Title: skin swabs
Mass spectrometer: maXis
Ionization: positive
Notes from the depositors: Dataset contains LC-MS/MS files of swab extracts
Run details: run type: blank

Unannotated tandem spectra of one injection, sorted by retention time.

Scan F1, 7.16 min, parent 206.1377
76.073 100
142.119 72
169.083 49
170.117 130
170.902 29
176.121 117
206.141 999

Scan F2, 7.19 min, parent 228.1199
228.122 999
228.194 113

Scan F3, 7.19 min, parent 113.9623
101.505 159
113.964 999

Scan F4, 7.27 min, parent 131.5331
90.904 316
106.024 519
108.912 143
109.020 493
111.021 999
112.022 424

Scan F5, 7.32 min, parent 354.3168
78.003 36
87.082 39
113.076 47
115.060 41
117.072 80
154.104 41
228.119 63
265.240 39
295.281 115
313.295 61
314.325 47
331.301 734
332.308 150
333.302 67
335.307 39
336.308 64
349.315 43
354.320 999

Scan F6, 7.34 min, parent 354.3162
75.024 32
99.064 27
101.040 31
121.068 27
129.071 73
139.149 34
148.083 35
257.233 29
267.248 44
311.278 27
313.291 155
314.285 76
321.303 34
331.298 625
332.306 178
349.305 55
352.361 44
354.314 999

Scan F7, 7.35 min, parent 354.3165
77.004 73
99.063 70
113.079 42
129.074 45
131.086 38
153.163 51
155.125 60
161.134 46
313.293 132
314.156 45
314.288 42
331.302 882
332.308 196
333.313 53
336.307 51
337.326 48
349.309 74
354.319 999

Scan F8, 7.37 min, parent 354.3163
75.029 50
94.040 41
97.100 40
103.070 42
113.079 53
129.074 66
131.090 44
145.108 41
147.099 46
237.182 46
295.286 52
313.292 49
315.281 44
331.303 999
332.310 256
333.310 72
349.313 75
354.319 869

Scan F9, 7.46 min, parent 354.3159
75.028 143
79.023 80
99.063 102
99.138 74
121.068 77
127.058 96
131.088 142
140.088 75
145.103 86
276.241 71
295.283 102
296.291 100
298.040 74
313.297 273
331.303 903
332.306 369
349.303 79
354.320 999

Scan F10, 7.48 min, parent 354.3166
77.008 103
93.041 81
97.045 78
103.055 69
114.081 85
129.075 80
131.092 216
141.111 66
243.081 82
253.290 60
286.838 57
295.278 165
313.286 317
313.313 61
331.301 582
332.303 241
349.308 93
354.316 999

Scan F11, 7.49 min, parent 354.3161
75.027 47
77.003 42
113.079 76
114.082 41
119.079 32
141.108 52
165.172 35
167.128 29
228.117 55
252.230 31
253.302 29
295.287 35
313.291 184
314.291 101
331.303 643
332.305 75
350.330 41
354.319 999

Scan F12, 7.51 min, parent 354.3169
89.043 61
99.062 77
100.058 64
113.075 152
125.133 66
129.072 55
147.077 49
167.174 52
296.294 62
311.112 74
313.292 210
314.294 50
331.306 999
332.298 231
337.309 46
349.314 85
350.326 55
354.318 878

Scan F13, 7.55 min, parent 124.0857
123.096 152
124.035 187
124.088 999
124.115 51

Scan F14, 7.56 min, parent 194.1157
132.989 935
152.079 809
154.971 468
171.113 632
179.993 999

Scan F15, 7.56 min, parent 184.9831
116.968 224
132.963 203
139.985 279
140.995 275
143.959 503
161.966 999

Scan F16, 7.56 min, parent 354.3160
95.014 63
97.107 50
99.063 102
141.166 45
146.106 56
167.182 73
169.142 46
202.054 48
273.226 49
295.278 105
309.303 46
311.266 57
313.293 233
331.304 999
332.306 185
332.372 56
349.320 53
354.321 846

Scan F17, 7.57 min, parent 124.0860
115.961 65
124.087 999

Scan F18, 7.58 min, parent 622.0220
163.908 144
228.911 100
248.899 100
268.951 79
279.939 106
290.040 99
293.246 132
310.042 100
349.972 124
394.303 112
413.013 106
433.996 100
455.951 100
455.996 228
475.974 82
540.001 102
604.595 106
622.024 999

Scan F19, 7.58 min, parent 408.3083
192.138 165
220.789 84
221.177 999
249.300 176
250.147 134
250.184 490
251.746 218
264.104 234
266.174 559
274.874 291
361.196 203
362.310 406
370.809 241
406.199 218
406.291 260

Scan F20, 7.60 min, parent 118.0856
117.870 177
117.959 165
118.088 999
118.110 147

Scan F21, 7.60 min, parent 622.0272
168.003 121
226.111 183
240.898 86
243.132 130
251.924 100
256.114 106
290.934 69
331.949 199
362.848 66
392.065 80
415.972 118
435.180 115
455.991 128
491.842 75
546.960 125
604.569 89
604.607 86
622.029 999

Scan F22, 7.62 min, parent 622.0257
133.977 113
227.925 89
243.179 120
280.117 87
283.290 132
289.942 137
291.193 67
294.255 94
343.345 153
379.975 122
414.228 103
462.939 98
540.016 334
543.798 154
543.857 91
558.019 187
604.599 108
622.021 999

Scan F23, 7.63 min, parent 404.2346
119.086 53
120.099 53
322.796 39
325.219 27
340.212 71
340.807 34
383.822 48
384.329 47
386.926 14
388.205 353
389.204 127
390.222 43
404.237 999

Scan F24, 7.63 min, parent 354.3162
95.015 50
102.043 49
111.066 56
113.080 116
117.073 73
118.068 55
131.091 54
149.098 83
251.275 50
287.880 50
295.190 52
313.287 209
330.885 54
331.305 661
332.307 270
333.321 63
336.288 56
354.318 999

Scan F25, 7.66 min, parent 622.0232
196.013 720
213.050 837
221.928 610
225.913 580
246.915 441
254.049 573
254.934 514
269.946 617
291.939 500
332.082 455
368.982 382
474.947 375
475.999 595
477.983 999
509.259 396
537.232 521
540.009 529
599.781 514

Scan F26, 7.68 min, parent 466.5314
187.981 28
194.971 56
228.126 102
236.164 61
275.842 86
287.137 96
298.340 14
299.360 49
322.009 60
322.930 65
355.068 53
371.124 54
409.815 44
427.196 64
429.232 22
462.316 11
464.959 75
466.536 999

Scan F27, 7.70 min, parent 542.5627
133.093 72
183.067 83
184.898 71
227.052 29
267.001 56
270.003 57
294.761 39
299.346 49
328.133 27
357.068 109
374.103 83
414.755 60
461.664 42
493.745 32
507.938 25
540.352 97
542.567 999

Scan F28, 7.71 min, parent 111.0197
100.014 407
111.021 999

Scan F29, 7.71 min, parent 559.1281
80.955 58
190.923 62
209.032 53
223.100 57
301.057 52
312.303 62
313.302 65
338.079 71
356.068 78
359.057 60
371.119 74
373.098 170
373.129 82
375.088 69
491.795 45
496.792 47
506.612 50
559.128 999

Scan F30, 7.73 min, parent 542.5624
127.095 159
207.043 100
224.063 152
230.122 76
268.831 71
270.001 103
289.272 121
297.338 112
358.202 82
373.084 77
424.310 55
456.949 61
458.688 101
469.037 68
485.102 101
502.948 89
508.845 98
542.569 999
